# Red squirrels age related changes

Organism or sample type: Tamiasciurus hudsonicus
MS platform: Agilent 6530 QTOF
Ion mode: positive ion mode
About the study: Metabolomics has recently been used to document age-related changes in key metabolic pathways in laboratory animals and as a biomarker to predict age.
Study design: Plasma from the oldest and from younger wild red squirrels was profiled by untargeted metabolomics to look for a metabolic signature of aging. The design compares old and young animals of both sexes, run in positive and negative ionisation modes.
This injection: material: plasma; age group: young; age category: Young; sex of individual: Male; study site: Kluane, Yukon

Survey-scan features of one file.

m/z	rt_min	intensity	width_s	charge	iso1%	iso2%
467.355	23.63	2.7e3	2	-	-	-
729.551	23.63	2.4e3	6	1	47	-
425.341	23.64	4.7e3	4	-	-	-
655.490	23.64	3.6e3	6	1	50	-
92.967	23.64	2.8e3	51	-	-	-
182.631	23.64	2.6e3	3	-	-	-
385.346	23.64	2.5e3	3	-	-	-
340.357	23.65	3.2e3	3	-	-	-
181.124	23.65	3.2e3	4	-	-	-
158.012	23.65	2.4e3	42	-	-	-
129.978	23.65	3.2e3	41	-	-	-
694.508	23.65	2.4e3	4	-	-	-
362.339	23.65	2.4e3	3	-	-	-
357.250	23.66	1.0e4	4	2	48	-
705.557	23.66	9.2e3	3	1	43	-
551.379	23.66	6.5e3	4	-	-	-
351.259	23.66	3.7e3	5	-	-	-
386.750	23.66	2.7e3	4	-	-	-
451.290	23.67	5.8e3	4	-	-	-
727.539	23.67	3.7e3	4	-	-	-
796.552	23.67	3.4e3	5	1	59	-
372.254	23.67	3.2e3	4	-	-	-
823.573	23.67	2.7e3	6	-	-	-
435.282	23.67	2.3e3	2	-	-	-
182.970	23.68	8.4e3	41	-	-	-
748.549	23.68	4.2e3	4	-	-	-
146.958	23.68	2.6e3	39	-	-	-
185.988	23.69	4.6e3	55	-	-	-
608.997	23.69	3.4e3	69	-	-	-
749.533	23.69	2.4e3	7	-	-	-
174.958	23.70	8.5e3	41	-	-	-
113.976	23.70	3.9e3	39	-	-	-
579.446	23.70	2.3e3	9	1	52	-
550.415	23.70	7.3e3	3	-	-	-
578.450	23.70	5.7e3	4	-	-	-
533.386	23.70	4.9e3	3	1	40	-
566.419	23.70	3.3e3	4	-	-	-
579.442	23.70	3.3e3	5	1	38	-
615.400	23.70	3.0e3	3	-	-	-
286.170	23.70	2.9e3	3	-	-	-
323.710	23.71	7.3e3	4	2	40	-
126.986	23.71	5.3e3	42	-	-	-
185.108	23.71	3.5e3	18	-	-	-
158.999	23.71	3.1e3	29	-	-	-
110.009	23.71	3.0e3	55	-	-	-
388.353	23.71	2.8e3	3	-	-	-
366.372	23.71	2.4e3	3	-	-	-
923.013	23.71	2.3e3	214	-	-	-
127.957	23.73	1.2e4	56	-	-	-
173.961	23.73	1.1e4	67	-	-	-
169.984	23.73	7.7e3	56	-	-	-
159.982	23.73	7.3e3	56	-	-	-
437.361	23.73	5.4e3	3	-	-	-
900.781	23.73	5.2e3	18	-	-	-
188.979	23.73	3.8e3	40	-	-	-
135.927	23.73	3.3e3	29	-	-	-
305.019	23.73	2.9e3	54	-	-	-
445.365	23.73	2.7e3	4	1	38	-
142.990	23.74	8.2e3	40	-	-	-
581.453	23.74	6.1e3	11	-	-	-
740.562	23.74	5.0e3	4	1	42	-
627.396	23.74	5.0e3	2	1	37	-
431.352	23.74	4.3e3	29	1	33	-
155.003	23.74	3.7e3	40	-	-	-
290.929	23.74	3.1e3	11	-	-	-
167.066	23.74	2.6e3	15	-	-	-
750.545	23.75	1.0e4	4	1	52	21
728.540	23.75	3.2e3	6	1	65	42
379.244	23.76	9.1e3	4	-	-	-
846.563	23.76	5.3e3	6	1	55	-
848.578	23.76	4.3e3	16	-	-	-
378.244	23.76	3.7e3	4	-	-	-
781.513	23.76	3.2e3	3	-	-	-
634.477	23.76	2.8e3	6	1	49	-
791.532	23.76	2.7e3	4	1	71	-
841.579	23.76	2.5e3	6	-	-	-
820.555	23.76	2.5e3	13	-	-	-
636.452	23.77	8.8e3	3	1	41	18
98.962	23.77	4.2e3	54	-	-	-
619.425	23.77	4.0e3	3	1	43	-
492.408	23.78	1.5e4	3	1	33	12
475.381	23.78	1.1e4	3	-	-	-
520.439	23.78	1.1e4	4	1	37	-
800.577	23.78	9.9e3	9	1	55	26
822.562	23.78	7.9e3	10	1	55	-
664.483	23.78	4.1e3	4	1	46	-
277.681	23.78	3.4e3	4	2	43	-
548.471	23.78	3.1e3	4	1	51	-
257.168	23.78	2.8e3	3	-	-	-
577.305	23.78	2.5e3	3	-	-	-
884.605	23.79	6.0e3	4	1	59	26
205.988	23.79	4.1e3	60	-	-	-
774.565	23.80	1.4e4	4	1	53	-
796.541	23.80	1.0e4	3	1	57	-
406.759	23.80	3.5e3	4	2	72	-
657.504	23.80	2.8e3	6	1	44	-
158.998	23.80	2.4e3	7	-	-	-
743.568	23.80	1.2e4	4	1	46	14
380.268	23.80	8.5e3	3	-	-	-
731.569	23.80	3.9e3	6	1	52	-
